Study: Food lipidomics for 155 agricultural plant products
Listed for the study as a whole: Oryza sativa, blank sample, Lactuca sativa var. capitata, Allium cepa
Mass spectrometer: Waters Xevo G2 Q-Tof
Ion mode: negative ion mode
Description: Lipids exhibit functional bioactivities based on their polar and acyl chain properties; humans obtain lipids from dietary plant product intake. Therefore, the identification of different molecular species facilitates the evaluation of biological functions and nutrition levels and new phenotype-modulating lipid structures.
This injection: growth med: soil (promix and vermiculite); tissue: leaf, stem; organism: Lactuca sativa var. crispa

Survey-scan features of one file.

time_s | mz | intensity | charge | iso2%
195 | 137.029 | 1.8e2 | - | -
197 | 801.544 | 4.4e2 | - | -
197 | 693.465 | 3.9e2 | - | -
197 | 320.720 | 1.6e2 | - | -
197 | 695.472 | 5.7e2 | - | -
199 | 180.840 | 7.1e2 | - | -
199 | 158.977 | 5.6e2 | - | -
199 | 698.260 | 2.4e2 | - | -
199 | 672.479 | 1.8e2 | - | -
200 | 671.464 | 7.2e2 | - | -
200 | 739.469 | 5.5e2 | - | -
200 | 636.412 | 2.6e2 | - | -
200 | 829.479 | 4.9e2 | - | -
200 | 693.450 | 4.3e2 | - | -
200 | 912.595 | 4.1e2 | 1 | -
201 | 137.038 | 3.5e2 | - | -
201 | 144.884 | 1.8e2 | - | -
202 | 907.494 | 4.6e2 | - | -
202 | 636.462 | 2.9e2 | - | -
202 | 669.444 | 2.4e2 | - | -
204 | 624.426 | 2.7e2 | - | -
204 | 101.933 | 2.2e2 | - | -
206 | 805.485 | 5.6e2 | - | -
206 | 123.057 | 1.9e2 | - | -
207 | 867.514 | 5.6e2 | - | -
207 | 195.812 | 2.5e2 | - | -
207 | 696.469 | 2.4e2 | - | -
208 | 180.843 | 4.4e2 | - | -
208 | 862.580 | 3.7e2 | - | -
208 | 999.557 | 3.7e2 | - | -
216 | 762.520 | 4.1e2 | - | -
223 | 1491.981 | 3.2e2 | - | -
225 | 485.293 | 1.9e2 | - | -
227 | 1598.058 | 6.6e2 | - | -
227 | 144.881 | 2.3e2 | - | -
229 | 969.528 | 4.2e2 | - | -
229 | 1431.992 | 3.1e2 | - | -
231 | 847.535 | 5.6e2 | - | -
231 | 1496.017 | 5.5e2 | - | -
231 | 698.486 | 4.2e2 | - | -
231 | 697.488 | 2.6e2 | - | -
235 | 1551.075 | 2.4e2 | - | -
237 | 838.526 | 5.2e2 | - | -
237 | 815.555 | 5.1e2 | - | -
237 | 759.510 | 3.2e2 | - | -
239 | 1578.089 | 5.8e2 | - | -
239 | 1503.063 | 2.0e2 | - | -
241 | 1521.066 | 6.3e2 | - | -
241 | 279.234 | 3.8e2 | - | -
243 | 1371.980 | 4.0e2 | - | -
243 | 839.543 | 2.2e2 | - | -
245 | 699.500 | 5.6e2 | - | -
246 | 671.469 | 4.1e2 | - | -
246 | 778.553 | 2.7e2 | - | -
246 | 1001.647 | 2.5e2 | - | -
248 | 941.627 | 7.3e2 | - | -
248 | 871.566 | 4.1e2 | - | -
248 | 758.503 | 3.0e2 | - | -
248 | 765.530 | 2.0e2 | - | -
248 | 787.520 | 6.8e2 | - | -
248 | 789.513 | 3.6e2 | - | -
248 | 1557.107 | 2.6e2 | - | -
248 | 684.488 | 2.1e2 | - | -
249 | 918.653 | 4.8e2 | - | -
249 | 726.505 | 2.6e2 | - | -
249 | 737.521 | 2.6e2 | - | -
249 | 1438.026 | 2.3e2 | - | -
250 | 1469.063 | 3.3e2 | - | -
250 | 744.540 | 1.9e2 | - | -
251 | 661.478 | 7.0e2 | - | -
251 | 938.539 | 4.6e2 | - | -
251 | 397.367 | 3.2e2 | - | -
251 | 552.499 | 3.0e2 | 1 | -
251 | 1465.048 | 2.6e2 | 1 | -
251 | 1583.108 | 2.4e2 | - | -
252 | 841.563 | 6.4e2 | - | -
252 | 1582.127 | 5.4e2 | - | -
252 | 777.554 | 5.1e2 | - | -
252 | 1475.068 | 4.1e2 | - | -
252 | 837.575 | 3.5e2 | - | -
252 | 744.527 | 2.2e2 | - | -
254 | 814.435 | 2.2e2 | - | -
255 | 1501.087 | 2.1e2 | - | -
257 | 1498.098 | 4.3e2 | 1 | -
257 | 1586.128 | 3.2e2 | - | -
258 | 1498.073 | 5.8e2 | 1 | -
258 | 979.590 | 1.8e2 | - | -
259 | 968.500 | 5.5e2 | - | -
259 | 980.623 | 4.3e2 | - | -
259 | 747.512 | 4.0e2 | - | -
259 | 712.495 | 3.6e2 | - | -
259 | 831.595 | 3.3e2 | - | -
259 | 144.884 | 2.6e2 | - | -
259 | 1524.069 | 2.2e2 | - | -
259 | 695.468 | 6.0e2 | 1 | -
259 | 873.576 | 5.8e2 | - | -
259 | 1050.632 | 5.4e2 | - | -
259 | 746.516 | 4.9e2 | - | -
259 | 1049.635 | 3.4e2 | - | -
259 | 661.494 | 2.2e2 | - | -
261 | 693.456 | 4.7e2 | - | -
261 | 795.558 | 4.0e2 | - | -
261 | 777.571 | 2.4e2 | - | -
261 | 697.482 | 1.9e2 | - | -
261 | 182.837 | 1.7e2 | - | -
261 | 671.470 | 4.8e2 | - | -
261 | 590.489 | 3.9e2 | - | -
261 | 923.520 | 2.5e2 | - | -
261 | 1497.074 | 2.5e2 | - | -
262 | 786.611 | 5.7e2 | - | -
262 | 842.587 | 5.4e2 | - | -
262 | 914.541 | 4.0e2 | - | -
263 | 600.522 | 5.9e2 | - | -
263 | 837.571 | 4.4e2 | - | -
263 | 833.629 | 4.2e2 | - | -
263 | 1584.118 | 2.0e2 | - | -
263 | 231.931 | 1.6e2 | - | -
264 | 728.522 | 6.4e2 | - | -
264 | 739.532 | 5.4e2 | - | -
264 | 981.614 | 4.8e2 | - | -
265 | 943.633 | 7.0e2 | 1 | -
265 | 1024.546 | 1.8e2 | - | -
267 | 932.480 | 6.0e2 | - | -
267 | 1018.547 | 4.4e2 | - | -
269 | 954.729 | 7.3e2 | - | -
269 | 195.811 | 4.9e2 | - | -
269 | 1022.525 | 4.2e2 | - | -
269 | 1085.352 | 3.8e2 | - | -
269 | 1045.517 | 3.5e2 | - | -
269 | 1071.542 | 3.2e2 | - | -
269 | 1054.562 | 2.3e2 | - | -
269 | 699.494 | 2.0e2 | - | -
270 | 1058.566 | 6.2e2 | 1 | -
270 | 1069.504 | 4.5e2 | - | -
270 | 1093.388 | 4.0e2 | - | -
270 | 1017.537 | 3.6e2 | - | -
270 | 1040.541 | 3.2e2 | 1 | -
270 | 1053.448 | 2.7e2 | - | -
270 | 999.529 | 2.5e2 | - | -
271 | 1002.542 | 5.8e2 | - | -
271 | 197.807 | 5.4e2 | - | -
271 | 1020.503 | 5.3e2 | - | -
272 | 669.446 | 1.8e2 | - | -
273 | 1050.579 | 5.6e2 | - | -
273 | 1015.528 | 2.4e2 | 1 | -
273 | 144.880 | 2.0e2 | - | -
273 | 672.484 | 1.8e2 | - | -
273 | 982.512 | 1.6e2 | - | -
273 | 100.933 | 6.3e2 | - | -
273 | 109.040 | 6.3e2 | - | -
273 | 842.578 | 6.0e2 | 1 | -
273 | 685.482 | 2.7e2 | - | -
274 | 739.523 | 7.2e2 | 1 | -
274 | 939.554 | 3.2e2 | - | -
274 | 693.444 | 3.0e2 | - | -
274 | 1028.500 | 2.8e2 | - | -
274 | 1035.549 | 2.0e2 | - | -
274 | 158.975 | 6.3e2 | - | -
274 | 693.450 | 5.9e2 | 1 | -
274 | 807.582 | 1.7e2 | - | -
274 | 824.544 | 3.8e2 | - | -
274 | 922.638 | 3.3e2 | 1 | -
274 | 796.558 | 1.8e2 | - | -
274 | 856.522 | 1.8e2 | - | -
275 | 930.675 | 2.9e2 | 1 | -
275 | 794.545 | 2.3e2 | - | -
275 | 1007.631 | 1.9e2 | - | -
275 | 882.552 | 3.8e2 | - | -
275 | 854.581 | 3.5e2 | - | -
275 | 672.473 | 3.0e2 | 1 | -
275 | 669.455 | 2.9e2 | - | -
275 | 845.619 | 2.8e2 | - | -
275 | 996.545 | 2.4e2 | - | -
275 | 136.046 | 2.1e2 | - | -
276 | 584.529 | 5.4e2 | - | -
276 | 812.544 | 4.6e2 | - | -
276 | 851.588 | 4.1e2 | - | -
276 | 1016.655 | 3.6e2 | - | -
276 | 841.566 | 3.0e2 | - | -
277 | 144.883 | 2.0e2 | - | -
277 | 771.583 | 2.3e2 | - | -
277 | 123.057 | 2.1e2 | - | -
278 | 770.569 | 6.7e2 | 1 | -
278 | 1528.132 | 3.5e2 | - | -
278 | 944.569 | 2.5e2 | - | -
278 | 820.565 | 6.6e2 | - | -
278 | 822.559 | 5.9e2 | - | -
278 | 715.526 | 4.9e2 | - | -
278 | 697.484 | 2.9e2 | - | -
279 | 869.629 | 2.0e2 | - | -
279 | 1028.527 | 1.6e2 | - | -
280 | 793.552 | 4.5e2 | - | -
280 | 792.549 | 3.6e2 | - | -
280 | 833.499 | 2.1e2 | - | -
280 | 898.582 | 4.1e2 | - | -
280 | 816.571 | 4.0e2 | - | -
280 | 933.504 | 3.2e2 | - | -
280 | 813.544 | 2.7e2 | - | -
280 | 868.607 | 2.5e2 | - | -
280 | 912.665 | 2.1e2 | - | -
280 | 150.064 | 1.9e2 | - | -
281 | 582.533 | 6.4e2 | - | -
281 | 882.564 | 4.6e2 | - | -
281 | 694.448 | 2.4e2 | - | -
281 | 137.011 | 2.0e2 | - | -
281 | 858.621 | 4.3e2 | - | -
281 | 669.438 | 3.4e2 | - | -
281 | 818.529 | 1.8e2 | - | -
282 | 713.508 | 1.8e2 | - | -
283 | 670.562 | 6.6e2 | - | -
283 | 991.640 | 4.2e2 | - | -
283 | 661.538 | 4.2e2 | - | -
283 | 1006.481 | 4.1e2 | - | -
283 | 1275.863 | 3.4e2 | 1 | -
283 | 745.528 | 1.6e2 | - | -
284 | 1019.512 | 4.3e2 | 1 | -
284 | 624.557 | 4.0e2 | - | -
284 | 1005.463 | 3.7e2 | - | -
284 | 812.550 | 3.5e2 | 1 | -
284 | 688.557 | 3.3e2 | - | -
284 | 994.529 | 2.3e2 | - | -
284 | 671.463 | 5.5e2 | - | -
284 | 967.527 | 4.8e2 | - | -
284 | 1004.493 | 4.7e2 | - | -
284 | 669.447 | 4.2e2 | - | -
284 | 197.807 | 3.1e2 | - | -
284 | 981.519 | 2.3e2 | - | -
284 | 142.882 | 2.2e2 | - | -
284 | 999.535 | 1.7e2 | - | -
285 | 820.552 | 4.2e2 | - | -
285 | 662.546 | 4.1e2 | - | -
285 | 1025.553 | 2.0e2 | - | -
285 | 774.610 | 1.8e2 | - | -
285 | 806.593 | 6.5e2 | - | -
285 | 971.519 | 3.7e2 | - | -
286 | 672.469 | 3.9e2 | - | -
286 | 956.514 | 2.7e2 | - | -
286 | 900.612 | 2.4e2 | - | -
286 | 995.515 | 4.7e2 | - | -
286 | 106.041 | 4.0e2 | - | -
287 | 993.500 | 3.0e2 | - | -
287 | 1010.565 | 3.0e2 | - | -
287 | 996.505 | 2.4e2 | - | -
288 | 999.513 | 3.8e2 | 1 | -
288 | 1557.187 | 3.2e2 | - | -
288 | 691.428 | 1.9e2 | - | -
289 | 929.658 | 5.8e2 | - | -
289 | 890.665 | 3.7e2 | - | -
289 | 800.539 | 3.0e2 | - | -
289 | 926.664 | 2.6e2 | - | -
289 | 932.651 | 2.2e2 | - | -
289 | 870.613 | 1.7e2 | - | -
290 | 955.657 | 4.7e2 | - | -
290 | 182.840 | 3.5e2 | - | -
290 | 925.694 | 2.4e2 | - | -
291 | 123.055 | 4.4e2 | - | -
291 | 796.584 | 3.5e2 | - | -
291 | 1000.646 | 6.2e2 | 1 | -
291 | 818.573 | 4.8e2 | - | -
291 | 1019.697 | 2.1e2 | - | -
292 | 857.613 | 6.1e2 | - | -
292 | 453.304 | 2.9e2 | - | -
292 | 158.977 | 6.8e2 | - | -
292 | 815.559 | 5.4e2 | - | -
292 | 696.470 | 3.3e2 | - | -
292 | 124.051 | 3.0e2 | - | -
292 | 1000.527 | 1.8e2 | - | -
292 | 739.592 | 1.6e2 | - | -
292 | 1007.654 | 3.5e2 | - | -
293 | 832.606 | 6.5e2 | - | -
293 | 884.632 | 3.7e2 | - | -
293 | 794.567 | 3.4e2 | - | -
293 | 493.467 | 2.3e2 | - | -
293 | 872.612 | 2.2e2 | - | -
293 | 828.575 | 6.5e2 | - | -
293 | 1012.531 | 2.4e2 | - | -
293 | 652.479 | 1.6e2 | - | -
293 | 820.564 | 3.4e2 | - | -
293 | 954.633 | 3.0e2 | - | -
293 | 939.615 | 3.0e2 | - | -
293 | 1015.514 | 2.3e2 | - | -
293 | 685.485 | 2.3e2 | - | -
293 | 322.719 | 2.0e2 | - | -
293 | 451.356 | 5.6e2 | - | -
293 | 691.430 | 2.8e2 | - | -
294 | 816.561 | 3.7e2 | - | -
294 | 1017.667 | 4.1e2 | - | -
294 | 925.501 | 3.1e2 | - | -
294 | 847.579 | 2.5e2 | - | -
294 | 846.587 | 2.2e2 | - | -
294 | 999.534 | 4.8e2 | - | -
294 | 758.484 | 2.5e2 | - | -
294 | 836.619 | 2.4e2 | - | -
294 | 882.629 | 2.2e2 | - | -
294 | 144.884 | 3.0e2 | - | -
294 | 873.594 | 2.5e2 | - | -
295 | 913.663 | 5.1e2 | - | -
295 | 855.600 | 2.2e2 | - | -
295 | 670.460 | 2.2e2 | - | -
295 | 150.069 | 2.2e2 | - | -
295 | 858.615 | 2.1e2 | - | -
295 | 925.483 | 5.0e2 | - | -
295 | 741.533 | 2.3e2 | - | -
295 | 195.815 | 2.1e2 | - | -
295 | 834.608 | 4.3e2 | - | -
295 | 768.556 | 3.1e2 | - | -
295 | 1049.499 | 2.7e2 | - | -
295 | 971.520 | 2.6e2 | - | -
295 | 1018.690 | 2.4e2 | - | -
295 | 866.590 | 2.2e2 | 1 | -
295 | 698.483 | 1.9e2 | - | -
295 | 820.550 | 2.3e2 | - | -
295 | 714.507 | 1.7e2 | - | -
296 | 913.685 | 5.9e2 | - | -
296 | 694.446 | 3.2e2 | - | -
296 | 1041.536 | 2.4e2 | - | -
296 | 674.561 | 2.8e2 | 1 | -
296 | 876.630 | 2.1e2 | - | -
296 | 854.606 | 2.0e2 | - | -
296 | 741.552 | 2.0e2 | - | -
296 | 886.656 | 2.0e2 | - | -
296 | 671.558 | 1.6e2 | - | -
296 | 158.975 | 6.2e2 | - | -
296 | 999.524 | 5.2e2 | - | -
296 | 826.552 | 5.1e2 | - | -
296 | 829.582 | 5.0e2 | - | -
296 | 381.373 | 4.7e2 | 1 | -
296 | 669.458 | 3.3e2 | - | -
296 | 821.579 | 3.0e2 | - | -
296 | 988.477 | 2.1e2 | - | -
296 | 826.570 | 3.8e2 | - | -
296 | 702.572 | 2.6e2 | - | -
296 | 861.635 | 2.6e2 | - | -
296 | 673.466 | 2.2e2 | - | -
296 | 1050.497 | 1.9e2 | - | -
296 | 975.707 | 1.9e2 | - | -
297 | 696.470 | 5.5e2 | - | -
297 | 693.462 | 4.6e2 | - | -
297 | 954.519 | 4.3e2 | - | -
297 | 715.506 | 2.9e2 | - | -
297 | 882.641 | 2.9e2 | - | -
297 | 169.876 | 1.9e2 | - | -
297 | 815.556 | 4.6e2 | - | -
297 | 324.711 | 2.1e2 | - | -
297 | 804.572 | 3.7e2 | - | -
297 | 197.808 | 3.7e2 | - | -
297 | 701.574 | 3.5e2 | - | -
297 | 137.010 | 2.6e2 | - | -
297 | 655.568 | 1.8e2 | - | -
298 | 833.610 | 7.4e2 | - | -
298 | 820.574 | 3.4e2 | - | -
298 | 843.604 | 2.7e2 | - | -
298 | 928.654 | 2.2e2 | - | -
298 | 882.563 | 2.1e2 | - | -
298 | 842.607 | 1.8e2 | - | -
298 | 862.642 | 3.1e2 | - | -
298 | 974.711 | 3.1e2 | - | -
298 | 1012.520 | 2.5e2 | - | -
298 | 841.580 | 7.0e2 | - | -
298 | 123.058 | 4.1e2 | - | -
298 | 803.564 | 3.7e2 | - | -
298 | 805.576 | 2.5e2 | - | -
298 | 833.522 | 2.5e2 | - | -
298 | 996.536 | 1.6e2 | - | -
298 | 952.524 | 6.2e2 | - | -
298 | 996.700 | 4.0e2 | - | -
298 | 144.881 | 3.0e2 | - | -
298 | 142.882 | 2.5e2 | - | -
299 | 180.840 | 7.2e2 | - | -
299 | 798.563 | 2.2e2 | - | -
299 | 684.577 | 2.1e2 | - | -
299 | 768.562 | 6.7e2 | - | -
299 | 489.465 | 4.7e2 | - | -
299 | 794.564 | 3.9e2 | - | -
299 | 195.811 | 3.1e2 | - | -
299 | 972.512 | 4.4e2 | - | -
299 | 781.579 | 1.9e2 | - | -
300 | 843.587 | 2.3e2 | - | -
300 | 194.087 | 1.7e2 | - | -
300 | 691.432 | 6.9e2 | 1 | -
300 | 533.455 | 4.9e2 | - | -
300 | 793.582 | 4.3e2 | - | -
300 | 981.548 | 3.2e2 | - | -
300 | 672.482 | 3.2e2 | - | -
300 | 982.527 | 3.1e2 | - | -
300 | 849.597 | 1.8e2 | - | -
300 | 987.493 | 3.6e2 | - | -
300 | 322.715 | 2.3e2 | - | -
300 | 123.053 | 1.8e2 | - | -
301 | 594.440 | 3.6e2 | - | -
301 | 1099.714 | 2.1e2 | - | -
301 | 693.458 | 6.2e2 | - | -
301 | 912.684 | 4.6e2 | - | -
301 | 1005.482 | 2.4e2 | - | -
301 | 917.673 | 1.9e2 | - | -
301 | 989.519 | 1.9e2 | - | -
301 | 106.041 | 2.0e2 | - | -
302 | 841.579 | 7.1e2 | - | -
302 | 867.640 | 6.0e2 | - | -
302 | 800.552 | 3.4e2 | - | -
